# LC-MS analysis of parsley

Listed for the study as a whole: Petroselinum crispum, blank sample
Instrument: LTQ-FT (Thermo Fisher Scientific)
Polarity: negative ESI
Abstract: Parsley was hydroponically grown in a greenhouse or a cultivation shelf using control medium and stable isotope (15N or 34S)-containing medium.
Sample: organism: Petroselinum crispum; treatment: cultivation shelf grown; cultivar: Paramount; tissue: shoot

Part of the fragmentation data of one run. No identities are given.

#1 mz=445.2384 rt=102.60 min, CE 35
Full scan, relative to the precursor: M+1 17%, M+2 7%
283.2268:7 337.3395:6 353.1999:4 369.3070:4 379.8311:4 381.0514:100 383.8394:7 385.4292:8 387.3145:13 389.4597:16 390.3509:6 397.9525:5 400.1599:16 401.3535:30 407.4243:13 408.9982:33 426.4380:9 427.4445:45 428.4839:6 437.3550:4 439.0357:7

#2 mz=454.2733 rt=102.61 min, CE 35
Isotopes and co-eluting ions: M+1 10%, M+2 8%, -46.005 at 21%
407.3466:11 408.3292:100 435.9012:5

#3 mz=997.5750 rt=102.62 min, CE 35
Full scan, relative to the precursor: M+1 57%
477.4489:15 485.2115:8 529.3878:15 552.5503:9 554.6150:10 579.1362:6 608.3714:27 610.2582:11 618.5600:8 657.3600:31 668.3502:10 694.4019:8 725.6218:13 727.3114:28 757.7387:14 762.7090:12 775.3843:26 779.7229:14 798.3833:11 808.8765:7 811.1825:7 833.9460:9 860.8491:7 909.9272:13 912.5032:15 922.1249:7 928.0920:7 934.5828:16 950.5969:7 951.4312:61 953.7190:17 964.9998:37 978.8691:58 979.7161:56 980.4794:100 982.6830:8

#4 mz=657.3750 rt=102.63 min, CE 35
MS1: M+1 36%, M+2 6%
613.5776:100

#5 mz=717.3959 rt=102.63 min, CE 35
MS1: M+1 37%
231.0894:5 242.0928:5 247.1475:9 256.9821:8 285.1987:6 289.2244:7 301.1195:5 307.2015:6 311.1024:11 333.2747:12 343.1791:19 351.1451:27 361.2155:19 387.1387:26 405.1998:6 597.5579:12 613.6275:6 623.6251:19 624.4818:7 641.5201:5 655.5140:40 656.4041:16 657.5604:15 667.5111:5 673.4832:100 674.5412:8 685.7065:7 699.4847:66 700.6790:8

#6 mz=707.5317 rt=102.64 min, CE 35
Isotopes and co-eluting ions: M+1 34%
206.8480:12 253.0372:8 277.2049:7 294.0545:9 297.3719:7 331.3654:6 407.3450:9 426.1450:8 439.6663:9 451.0938:8 493.5833:6 496.3411:18 505.2390:10 535.2195:14 553.5284:15 579.5295:10 603.6312:12 606.2315:11 609.5637:7 615.7020:22 620.5281:11 635.5574:6 644.3489:18 645.3445:30 646.6370:24 647.6642:10 648.7567:24 653.2599:63 662.8214:15 663.7110:33 670.5161:15 671.2863:29 675.5052:7 688.8109:100 689.8152:79 699.5524:13

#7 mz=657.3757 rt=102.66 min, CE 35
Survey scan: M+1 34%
613.4792:100

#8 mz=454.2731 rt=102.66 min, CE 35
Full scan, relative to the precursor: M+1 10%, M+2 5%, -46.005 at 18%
407.4821:17 408.3704:100 435.8185:8

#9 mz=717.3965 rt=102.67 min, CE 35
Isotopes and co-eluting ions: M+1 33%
247.0578:13 257.1146:8 269.0898:5 285.0368:8 289.0574:13 299.1309:5 301.1814:12 307.2312:5 310.9435:16 327.1784:4 333.1124:13 343.3008:18 351.2570:35 361.0998:24 362.1144:5 387.1904:31 597.4164:20 598.5515:4 611.4575:6 613.5721:7 623.4689:29 624.4585:17 641.5576:11 655.4628:56 656.4150:23 657.4604:10 673.4579:100 674.6196:9 681.3769:4 684.4485:5 685.6385:5 687.3636:6 699.5089:80 700.6490:15

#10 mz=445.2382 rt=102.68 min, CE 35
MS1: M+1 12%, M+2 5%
135.0110:4 231.0621:4 253.1285:7 261.3224:5 345.2256:5 355.0875:17 381.1327:100 383.2187:17 387.2832:9 400.1592:21 401.2450:33 407.4788:16 409.3159:17 426.5144:15 427.4651:26 430.4465:14

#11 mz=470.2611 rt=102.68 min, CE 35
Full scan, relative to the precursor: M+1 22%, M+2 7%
255.2401:7 395.4228:5 407.4845:11 426.1889:100 427.0570:5 449.1249:5 451.3664:72 452.4185:40 453.4319:30 455.2474:5

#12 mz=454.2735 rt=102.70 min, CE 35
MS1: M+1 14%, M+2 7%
407.3631:14 408.4222:100

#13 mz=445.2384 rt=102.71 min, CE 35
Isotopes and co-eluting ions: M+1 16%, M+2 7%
353.2635:7 371.4098:7 373.4018:4 381.1104:100 385.2530:9 388.3238:16 402.4184:6 407.4472:19 408.4424:18 409.4395:21 413.4449:6 417.1761:10 418.4763:4 426.7521:25 427.4488:27 429.2961:10

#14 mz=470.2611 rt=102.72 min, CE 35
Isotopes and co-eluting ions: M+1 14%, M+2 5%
395.3983:6 396.3419:5 422.3107:4 423.5027:5 426.1965:100 427.2576:7 451.3718:100 452.3636:77 453.4390:8 455.2521:8

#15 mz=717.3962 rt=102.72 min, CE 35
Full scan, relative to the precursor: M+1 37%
247.1743:15 257.1750:9 285.2175:8 289.2795:7 301.2175:4 307.2704:4 327.1167:4 329.3605:5 333.2070:20 343.2540:26 351.1490:33 361.1414:24 387.2225:14 405.0750:4 462.3667:11 579.9686:6 613.5375:9 623.5402:22 624.5098:19 641.3303:10 643.9140:5 649.5413:4 655.5352:55 656.6249:18 657.5485:23 658.5600:4 670.6193:10 671.4193:8 672.2064:6 673.5212:89 684.4988:12 685.6020:12 687.8132:8 699.4096:100 700.6859:19 701.7962:5

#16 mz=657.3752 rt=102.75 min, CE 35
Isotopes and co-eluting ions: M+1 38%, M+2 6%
613.5088:34 614.4893:100

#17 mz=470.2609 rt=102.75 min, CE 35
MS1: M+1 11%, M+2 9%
382.2508:4 386.1949:4 396.4664:5 406.1713:7 407.3773:9 409.4710:7 425.6785:32 426.3924:100 427.2150:6 433.0373:5 434.4765:9 449.3457:12 451.3511:63 452.2938:53 453.5038:16 454.2629:8 455.2443:6

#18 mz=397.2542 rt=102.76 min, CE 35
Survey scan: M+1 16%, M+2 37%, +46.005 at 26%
296.9629:11 313.3347:10 325.3224:100 337.2679:7 339.4169:5 343.3057:69 351.3143:9 353.2505:31 354.1237:6 355.2565:5 361.3311:12 368.4482:8 369.3937:5 379.4513:29

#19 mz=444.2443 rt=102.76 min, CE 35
131.1547:8 147.0104:17 185.0574:7 201.0815:20 239.2737:7 241.1666:5 276.3244:4 290.0847:12 316.9873:15 319.3629:8 320.2694:5 339.6625:6 354.3189:16 356.1266:16 359.1475:16 369.3279:6 379.6606:8 381.9880:17 383.2810:5 384.2977:5 386.1810:12 387.4540:100 388.4779:53 389.2585:14 390.2636:4 399.2477:59 400.4942:36 401.4205:23 402.7489:10 407.3720:23 408.4426:41 416.2086:16 417.4518:10 425.4308:44 426.4779:33 437.3122:11

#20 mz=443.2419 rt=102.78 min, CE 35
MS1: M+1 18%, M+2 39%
159.0249:9 171.0115:6 177.0325:5 191.1334:11 225.2223:22 259.0965:8 293.1422:8 295.3127:5 303.1249:10 324.0850:7 353.4134:11 358.2875:16 367.4076:6 369.1925:7 371.0980:8 383.0804:20 387.3779:55 389.4533:30 390.9474:19 395.2324:10 396.3399:7 397.0149:23 398.3589:29 407.2825:81 412.5031:4 413.3141:6 414.2901:5 416.3510:9 424.4173:9 425.4400:100 427.2971:5 428.3372:21 433.5273:6

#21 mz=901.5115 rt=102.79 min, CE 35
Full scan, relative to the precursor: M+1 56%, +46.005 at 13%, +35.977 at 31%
737.6414:11 755.5651:100

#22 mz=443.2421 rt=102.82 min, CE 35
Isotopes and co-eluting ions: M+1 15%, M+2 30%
130.9612:5 141.0405:5 149.0093:13 170.8226:4 176.1049:9 191.1029:8 239.2854:9 243.0506:8 261.1803:11 297.1974:7 324.2644:9 335.3180:12 337.2348:8 348.3989:11 349.3507:6 353.3789:27 355.2513:21 358.2972:12 361.3895:12 369.3796:12 378.1510:6 379.2648:6 381.4577:25 385.7517:7 387.4146:72 396.4030:16 397.4001:11 400.2798:11 407.4231:100 408.8745:11 414.4949:5 415.3637:32 416.6795:16 422.3070:4 424.3276:25 425.3413:62

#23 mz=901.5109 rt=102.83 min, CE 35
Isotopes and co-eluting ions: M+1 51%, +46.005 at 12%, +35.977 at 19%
737.6835:9 755.6015:100

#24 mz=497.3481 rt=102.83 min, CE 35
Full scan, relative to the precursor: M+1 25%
141.0555:23 167.0430:28 184.9833:100 255.1044:4 315.3737:4 337.1639:6 359.3382:5 409.3788:11 437.4989:8 453.4574:20 454.4716:4 478.9814:37 480.3426:6 481.3049:5 482.4105:10 495.7107:7

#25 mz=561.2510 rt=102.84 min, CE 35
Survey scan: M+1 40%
473.3553:100 499.3299:11 543.3378:7

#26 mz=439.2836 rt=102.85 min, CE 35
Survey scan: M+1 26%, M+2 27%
325.1697:6 327.3074:8 339.7220:4 355.0530:14 367.1895:12 376.3898:7 377.3591:17 395.4198:31 403.3803:6 409.3960:20 421.3680:100 423.1582:8

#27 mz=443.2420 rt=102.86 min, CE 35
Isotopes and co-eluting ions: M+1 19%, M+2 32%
188.9224:5 235.1176:5 251.1325:5 283.2603:10 326.2125:6 335.1982:9 345.2574:5 353.2337:14 354.2566:4 357.2439:17 371.3032:13 379.4657:5 381.2206:9 387.3937:29 388.2809:14 397.3124:21 398.3212:12 399.3831:53 407.3862:100 412.2810:5 416.2065:6 424.4250:8 425.4183:40 427.4468:5

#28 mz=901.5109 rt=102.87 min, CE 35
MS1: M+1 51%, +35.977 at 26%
737.6846:11 755.5701:100

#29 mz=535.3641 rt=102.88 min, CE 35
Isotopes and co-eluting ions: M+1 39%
155.1379:6 181.1487:5 199.0376:8 255.2424:9 273.2006:38 279.3278:100 517.4020:8 519.6063:5

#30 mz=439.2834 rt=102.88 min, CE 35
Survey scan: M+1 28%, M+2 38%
134.9724:7 153.0968:8 173.0652:11 183.0411:6 201.1264:16 214.9791:6 227.1881:14 241.2352:19 253.2998:12 255.2184:15 257.2877:37 277.3299:14 289.2653:7 291.1611:20 292.1702:4 309.1872:7 315.7143:5 331.1353:4 338.2671:5 355.1752:14 365.7220:7 367.4283:55 375.1058:16 378.1438:12 385.4550:7 387.1554:13 393.1524:13 393.9453:61 395.0239:100 395.7592:65 397.4456:24 402.2382:8 403.4213:46 420.7922:84 424.3716:19 433.3628:6

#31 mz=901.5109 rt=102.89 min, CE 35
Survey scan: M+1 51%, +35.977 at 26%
737.6017:11 738.5914:7 755.5870:100 756.5605:78

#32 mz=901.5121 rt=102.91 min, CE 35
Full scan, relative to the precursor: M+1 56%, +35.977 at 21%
737.5822:9 738.7158:5 755.5692:100 756.6392:61

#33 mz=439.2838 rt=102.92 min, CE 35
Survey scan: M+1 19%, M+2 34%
349.3203:6 379.3966:9 381.3877:4 395.4455:11 409.4334:4 421.4198:100

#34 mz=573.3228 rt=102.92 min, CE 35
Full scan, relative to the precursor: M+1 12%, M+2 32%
519.5248:100

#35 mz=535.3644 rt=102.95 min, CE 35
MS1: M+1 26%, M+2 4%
155.0737:23 181.0732:18 199.2002:24 255.3185:22 273.1462:100 341.1735:4 467.1909:6 475.5118:10 491.3569:8 497.5455:4 517.4881:31 519.5905:9

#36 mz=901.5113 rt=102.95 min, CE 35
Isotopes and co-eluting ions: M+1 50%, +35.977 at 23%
737.5011:10 738.6233:7 755.5760:100 756.6276:51

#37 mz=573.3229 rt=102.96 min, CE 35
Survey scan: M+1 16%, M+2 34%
519.5268:100 555.4126:8

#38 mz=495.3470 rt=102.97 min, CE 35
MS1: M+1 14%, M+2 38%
431.0768:100 450.9800:12 463.4655:7 476.4655:36 477.3500:46 478.6679:6 480.5709:4

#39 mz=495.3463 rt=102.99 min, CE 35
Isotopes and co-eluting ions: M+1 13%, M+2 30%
182.1781:6 419.4339:5 431.0283:100 435.3821:6 451.5079:16 459.5381:7 463.3916:8 476.4167:72 477.3878:74 479.5102:5

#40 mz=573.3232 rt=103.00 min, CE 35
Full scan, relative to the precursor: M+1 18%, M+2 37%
519.4528:100
